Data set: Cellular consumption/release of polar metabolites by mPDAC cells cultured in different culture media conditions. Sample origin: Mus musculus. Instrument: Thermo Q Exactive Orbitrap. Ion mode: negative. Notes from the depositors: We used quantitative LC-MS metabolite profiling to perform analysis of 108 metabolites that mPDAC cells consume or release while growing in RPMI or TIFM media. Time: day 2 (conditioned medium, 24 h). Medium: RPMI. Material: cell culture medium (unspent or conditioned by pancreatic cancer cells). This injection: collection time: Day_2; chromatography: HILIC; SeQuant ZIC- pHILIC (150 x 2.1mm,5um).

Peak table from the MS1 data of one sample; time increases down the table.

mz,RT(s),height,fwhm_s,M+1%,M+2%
76.971,6,9.7e4,6,-,-
94.985,8,2.2e4,6,-,-
865.165,8,1.9e4,29,-,-
440.876,9,1.9e4,39,-,-
94.978,10,3.1e4,12,-,-
428.841,12,1.9e4,12,-,-
423.990,18,1.9e4,12,-,-
94.990,27,1.9e4,12,-,-
94.978,29,3.7e4,19,-,-
85.030,30,5.0e4,28,-,-
159.512,31,3.1e4,40,-,-
638.035,34,2.5e4,30,-,-
162.961,36,2.4e4,15,-,-
462.858,36,1.9e4,21,-,-
76.971,41,9.9e4,10,-,-
94.984,46,3.2e4,46,-,-
123.057,48,2.3e4,11,-,-
159.512,53,2.8e4,9,-,-
115.004,55,3.0e4,26,-,-
423.997,55,2.6e4,6,-,-
76.971,58,1.1e5,9,-,-
85.030,58,4.6e4,34,-,-
104.004,58,2.3e4,10,-,-
80.917,58,2.3e4,27,-,-
360.891,60,2.0e4,88,-,-
260.930,64,2.2e4,9,-,-
94.984,66,2.5e4,12,-,-
254.884,69,6.1e4,91,-,-
485.137,70,2.1e4,39,-,-
76.971,71,1.1e5,13,-,-
104.004,71,2.4e4,6,-,-
159.506,72,2.8e4,13,-,-
398.876,74,2.1e4,10,-,-
141.925,76,4.1e4,47,-,-
553.806,76,2.1e4,10,-,-
78.919,77,2.0e4,30,-,-
159.511,80,3.2e4,13,-,-
137.987,80,1.9e4,10,-,-
105.937,82,3.5e4,83,-,-
94.985,85,3.2e4,15,-,-
115.004,87,3.7e4,30,-,-
638.020,89,2.2e4,10,-,-
154.949,91,4.6e4,71,-,-
294.906,91,1.9e4,43,-,-
94.985,92,3.1e4,56,-,-
159.509,92,3.0e4,40,-,-
104.004,92,2.1e4,21,-,-
133.924,96,2.6e4,12,-,-
411.093,97,4.8e4,83,22,-
115.922,97,2.4e4,18,-,-
146.026,97,2.1e4,17,-,-
94.978,99,3.2e4,11,-,-
118.928,99,2.8e4,11,-,-
104.004,100,2.4e4,10,-,-
107.935,100,2.2e4,57,-,-
138.989,103,7.1e4,47,-,-
208.936,104,4.4e4,7,-,-
140.920,104,2.6e4,7,-,-
238.110,105,3.2e4,8,-,-
136.045,105,1.9e4,6,-,-
889.737,108,4.0e4,5,-,-
140.073,108,2.2e4,8,-,-
785.645,109,1.7e5,19,-,-
141.925,109,5.9e4,27,-,-
784.643,109,5.0e4,5,-,-
823.644,109,4.7e4,5,-,-
96.978,110,1.3e5,88,-,-
479.288,110,7.3e4,6,-,-
85.030,110,6.3e4,7,-,-
188.094,110,4.7e4,7,-,-
787.661,111,2.0e5,11,-,-
283.281,111,1.6e5,5,-,-
855.673,111,1.2e5,5,-,-
313.081,111,1.2e5,11,-,-
796.627,111,1.1e5,15,-,-
824.647,111,8.9e4,9,-,-
807.677,111,7.9e4,7,-,-
98.302,111,5.4e4,7,-,-
165.042,112,1.8e5,15,-,-
425.261,112,8.5e4,12,-,-
316.183,112,8.2e4,9,-,-
221.156,112,6.5e4,6,-,-
752.643,113,2.1e5,15,-,-
421.303,113,1.9e5,13,-,-
878.687,113,1.7e5,16,-,-
395.247,113,1.7e5,10,-,-
875.669,113,1.7e5,26,-,-
422.233,113,1.5e5,8,-,-
902.679,113,1.4e5,9,-,-
397.229,113,1.3e5,16,-,-
91.041,113,9.1e4,3,-,-
271.321,113,8.9e4,9,-,-
282.101,113,6.3e4,6,-,-
401.311,115,2.0e5,15,-,-
715.616,115,1.7e5,13,-,-
797.737,115,1.6e5,19,-,-
159.571,115,1.5e5,7,-,-
210.349,115,1.3e5,15,-,-
270.254,115,1.3e5,19,-,-
211.733,115,1.2e5,15,-,-
115.967,115,1.1e5,9,-,-
197.527,115,1.1e5,17,-,-
85.221,115,9.8e4,15,-,-
146.692,115,9.7e4,19,-,-
89.205,115,9.7e4,6,-,-
98.838,115,9.1e4,7,-,-
78.766,115,7.4e4,10,-,-
121.235,115,7.4e4,8,-,-
353.218,116,2.2e5,12,-,-
321.177,116,2.0e5,9,-,-
373.172,116,1.8e5,12,-,-
751.634,116,1.7e5,19,-,-
159.453,116,1.7e5,15,-,-
755.663,116,1.6e5,17,-,-
239.061,116,1.6e5,19,-,-
826.663,116,1.4e5,14,-,-
128.692,116,1.3e5,14,-,-
115.996,116,1.3e5,7,-,-
133.055,116,1.3e5,13,-,-
327.236,116,1.3e5,19,-,-
350.364,116,1.2e5,21,-,-
367.235,116,1.2e5,12,-,-
188.446,116,1.1e5,8,-,-
92.471,116,1.1e5,19,-,-
184.705,116,1.1e5,16,-,-
165.601,116,1.0e5,22,-,-
269.273,116,1.0e5,15,-,-
109.795,116,1.0e5,16,-,-
166.995,116,1.0e5,6,-,-
119.313,116,9.8e4,19,-,-
360.120,116,9.7e4,16,-,-
86.022,116,9.5e4,14,-,-
97.990,116,8.8e4,10,-,-
74.843,116,8.5e4,20,-,-
96.132,116,8.0e4,17,-,-
74.229,116,7.9e4,12,-,-
98.940,116,7.8e4,15,-,-
85.192,116,7.8e4,13,-,-
320.558,116,6.8e4,15,-,-
392.268,117,2.1e5,20,-,-
70.818,117,1.9e5,17,-,-
684.554,117,1.9e5,13,-,-
857.686,117,1.8e5,19,-,-
282.254,117,1.7e5,12,-,-
797.637,117,1.7e5,23,-,-
662.408,117,1.7e5,16,-,-
168.752,117,1.5e5,8,-,-
245.159,117,1.4e5,16,-,-
523.383,117,1.4e5,21,-,-
413.200,117,1.4e5,16,-,-
92.470,117,1.3e5,17,-,-
287.174,117,1.3e5,12,-,-
162.539,117,1.3e5,15,-,-
192.244,117,1.2e5,19,-,-
138.063,117,1.2e5,8,-,-
586.756,117,1.1e5,10,-,-
98.834,117,1.1e5,7,-,-
264.922,117,1.1e5,16,-,-
890.743,117,1.1e5,21,-,-
152.924,117,1.1e5,14,-,-
119.947,117,1.0e5,13,-,-
149.317,117,1.0e5,21,-,-
86.409,117,1.0e5,16,-,-
136.086,117,1.0e5,19,-,-
96.010,117,1.0e5,186,-,-
158.588,117,9.9e4,19,-,-
115.003,117,9.8e4,16,-,-
97.521,117,9.6e4,17,-,-
221.007,117,9.4e4,23,-,-
687.965,117,9.3e4,12,-,-
125.902,117,9.1e4,9,-,-
121.884,117,9.0e4,22,-,-
298.241,117,8.7e4,12,-,-
506.354,117,8.6e4,21,-,-
113.226,117,8.5e4,16,-,-
167.060,117,8.2e4,14,-,-
74.236,117,7.9e4,9,-,-
82.637,117,7.7e4,19,-,-
79.106,117,7.5e4,16,-,-
74.232,117,7.3e4,12,-,-
662.394,118,1.8e5,13,-,-
423.938,118,1.7e5,14,-,-
669.483,118,1.6e5,13,-,-
349.279,118,1.4e5,22,-,-
350.359,118,1.4e5,16,-,-
469.732,118,1.3e5,20,-,-
216.296,118,1.3e5,16,-,-
85.251,118,1.2e5,14,-,-
237.872,118,1.1e5,10,-,-
315.139,118,1.1e5,10,-,-
144.137,118,9.6e4,16,-,-
94.774,118,9.6e4,16,-,-
301.903,118,9.4e4,15,-,-
451.257,118,9.4e4,12,-,-
75.477,118,9.0e4,15,-,-
81.197,118,8.8e4,17,-,-
176.458,118,8.7e4,17,-,-
81.553,118,8.5e4,16,-,-
638.234,118,8.3e4,16,-,-
150.204,118,8.0e4,19,-,-
103.898,118,7.9e4,23,-,-
130.846,118,7.5e4,21,-,-
105.986,118,7.5e4,21,-,-
74.214,118,7.1e4,9,-,-
73.909,118,6.9e4,10,-,-
371.283,119,2.4e5,14,-,-
359.310,119,2.2e5,15,-,-
337.208,119,2.1e5,13,-,-
159.449,119,1.5e5,8,-,-
523.371,119,1.4e5,20,-,-
307.161,119,1.3e5,14,-,-
94.328,119,9.1e4,8,-,-
312.355,119,8.8e4,20,-,-
89.206,119,8.0e4,9,-,-
159.561,119,7.7e4,7,-,-
125.902,119,6.8e4,15,-,-
255.276,120,2.1e5,8,-,-
778.650,120,1.8e5,20,-,-
279.235,120,1.8e5,16,-,-
301.241,120,1.2e5,17,-,-
613.547,120,1.1e5,8,-,-
254.238,120,1.1e5,13,-,-
541.273,120,1.0e5,16,-,-
115.603,120,1.0e5,19,-,-
188.417,120,9.8e4,16,-,-
317.322,120,9.5e4,13,-,-
99.418,120,8.9e4,21,-,-
85.196,120,8.0e4,8,-,-
102.876,120,7.9e4,21,-,-
179.924,120,7.9e4,13,-,-
87.592,120,7.2e4,20,-,-
85.199,120,6.6e4,9,-,-
74.211,120,5.3e4,12,-,-
457.229,122,1.8e5,20,-,-
294.399,122,1.5e5,16,-,-
248.584,122,1.3e5,13,-,-
586.764,122,1.3e5,8,-,-
283.112,122,1.2e5,17,-,-
273.631,122,1.2e5,20,-,-
259.101,122,1.1e5,9,-,-
232.613,122,1.0e5,10,-,-
341.008,122,1.0e5,12,-,-
297.246,123,1.9e5,15,-,-
255.213,123,1.7e5,9,-,-
700.444,123,1.6e5,14,-,-
355.269,123,1.2e5,24,-,-
296.293,123,1.1e5,19,-,-
294.276,123,1.0e5,7,-,-
256.743,123,1.0e5,24,-,-
206.165,123,9.4e4,8,-,-
205.875,123,9.2e4,10,-,-
753.723,123,9.0e4,7,-,-
411.497,123,8.8e4,12,-,-
269.214,123,8.6e4,16,-,-
104.414,123,8.5e4,6,-,-
255.108,124,2.0e5,13,-,-
76.971,124,1.7e5,37,-,-
238.130,124,1.4e5,54,-,-
155.717,124,7.0e4,10,-,-
638.042,125,2.2e5,10,-,-
255.271,125,2.1e5,9,-,-
199.172,125,1.7e5,12,-,-
168.991,125,8.3e4,10,-,-
782.681,125,7.7e4,14,-,-
173.091,125,6.0e4,11,-,-
451.257,126,1.2e5,20,-,-
183.969,126,9.9e4,124,-,-
229.056,127,1.7e5,10,-,-
269.141,127,8.5e4,7,-,-
377.203,127,7.4e4,9,-,-
98.825,127,7.0e4,7,-,-
410.224,127,6.0e4,8,-,-
123.990,127,5.8e4,33,-,-
72.690,127,4.5e4,7,-,-
482.298,129,1.1e5,6,-,-
401.312,129,1.1e5,7,-,-
423.934,129,9.0e4,5,-,-
181.056,129,8.4e4,7,-,-
188.094,129,5.2e4,38,-,-
351.187,129,4.7e4,11,-,-
98.940,129,4.1e4,12,-,-
662.398,130,9.3e4,9,-,-
668.244,130,6.6e4,9,-,-
241.074,130,6.5e4,13,-,-
117.436,130,4.3e4,9,-,-
375.268,130,4.2e4,6,-,-
97.990,130,3.9e4,11,-,-
165.042,131,1.5e5,11,-,-
117.020,131,8.1e4,13,-,-
221.156,131,6.9e4,9,-,-
334.904,131,6.7e4,10,-,-
455.194,131,6.5e4,9,-,-
341.043,131,6.0e4,7,-,-
206.089,131,5.1e4,9,-,-
796.626,131,5.0e4,7,-,-
85.214,131,4.6e4,13,-,-
115.999,131,4.5e4,12,-,-
74.228,131,4.4e4,6,-,-
171.140,132,1.7e5,13,-,-
130.052,132,4.1e4,16,-,-
101.025,132,3.4e4,12,-,-
219.068,133,1.6e5,11,-,-
499.359,133,1.3e5,19,-,-
450.261,133,5.3e4,6,-,-
118.993,133,5.1e4,231,-,-
238.110,133,5.1e4,25,-,-
604.401,133,3.9e4,16,-,-
133.993,133,3.8e4,61,-,-
125.903,133,3.7e4,6,-,-
138.060,133,2.9e4,7,-,-
423.939,134,5.4e4,7,-,-
584.361,134,4.9e4,9,-,-
115.004,134,4.2e4,11,-,-
158.589,134,3.1e4,13,-,-
137.025,134,2.9e4,24,-,-
132.869,134,2.6e4,13,-,-
511.224,136,1.0e5,22,-,-
249.115,136,5.3e4,8,-,-
159.454,136,4.2e4,8,-,-
371.062,136,3.4e4,8,-,-
312.301,136,3.3e4,11,-,-
199.001,136,3.2e4,9,-,-
167.059,136,3.1e4,19,-,-
85.251,136,2.7e4,6,-,-
79.105,136,2.5e4,13,-,-
90.031,136,2.1e4,8,-,-
221.083,137,3.9e4,7,-,-
510.228,137,2.9e4,12,-,-
131.036,137,2.7e4,37,-,-
129.056,138,8.6e4,4,-,-
98.025,138,4.0e4,47,-,-
474.290,138,3.7e4,6,-,-
150.205,138,2.4e4,9,-,-
143.109,139,2.1e5,13,-,-
539.255,139,7.5e4,24,-,-
211.099,139,4.6e4,17,-,-
199.009,139,4.2e4,11,-,-
427.265,139,3.1e4,11,-,-
255.213,140,3.9e4,9,-,-
262.147,140,2.4e4,10,-,-
104.414,140,2.0e4,18,-,-
277.020,141,2.2e5,9,10,-
116.026,141,2.6e4,14,-,-
137.968,141,2.1e4,15,-,-
208.074,141,2.1e4,12,-,-
454.284,141,1.9e4,13,-,-
351.036,143,1.6e5,12,25,-
159.514,143,5.4e4,14,-,-
225.009,143,3.8e4,7,-,-
487.277,143,3.0e4,10,-,-
192.983,143,2.3e4,11,-,-
721.569,143,2.2e4,7,-,-
738.635,143,2.1e4,12,-,-
242.178,144,8.8e4,11,-,-
156.068,144,6.4e4,12,-,-
255.190,144,3.4e4,7,-,-
423.941,144,2.5e4,31,-,-
159.455,144,2.4e4,13,-,-
282.101,144,2.2e4,8,-,-
857.685,144,2.1e4,13,-,-
448.310,145,1.2e5,13,21,-
159.086,145,1.1e5,10,-,-
565.255,145,4.0e4,10,-,-
213.024,145,3.6e4,7,-,-
164.979,145,3.5e4,11,-,-
475.271,145,3.0e4,12,-,-
94.978,146,3.0e4,7,-,-
129.093,147,9.9e4,10,-,-
171.104,147,3.7e4,17,-,-
113.000,147,2.4e4,41,-,-
285.128,149,6.1e4,6,-,-
228.162,149,5.7e4,6,-,-
157.052,149,2.4e4,28,-,-
146.047,149,2.3e4,13,-,-
199.099,149,2.1e4,13,-,-
297.137,150,1.9e5,7,14,-
154.089,150,5.7e4,15,-,-
301.123,150,3.7e4,8,-,-
184.063,150,3.7e4,46,-,-
165.057,150,2.5e4,12,-,-
333.114,150,2.3e4,5,-,-
213.079,150,2.3e4,11,-,-
170.084,150,2.3e4,35,-,-
151.064,150,2.1e4,12,-,-
135.077,150,2.1e4,12,-,-
115.077,151,1.4e5,7,-,-
214.146,151,6.8e4,6,-,-
192.947,151,4.5e4,7,-,-
115.004,151,3.9e4,22,-,-
172.072,151,3.7e4,8,-,-
214.110,151,3.4e4,5,-,-
149.062,151,3.0e4,5,-,-
190.146,151,2.8e4,12,-,-
309.104,151,2.8e4,10,-,-
143.036,151,2.8e4,38,-,-
171.068,151,2.7e4,42,-,-
166.995,151,2.6e4,13,-,-
372.159,151,2.4e4,10,-,-
201.078,151,2.3e4,29,-,-
80.917,152,3.9e4,47,-,-
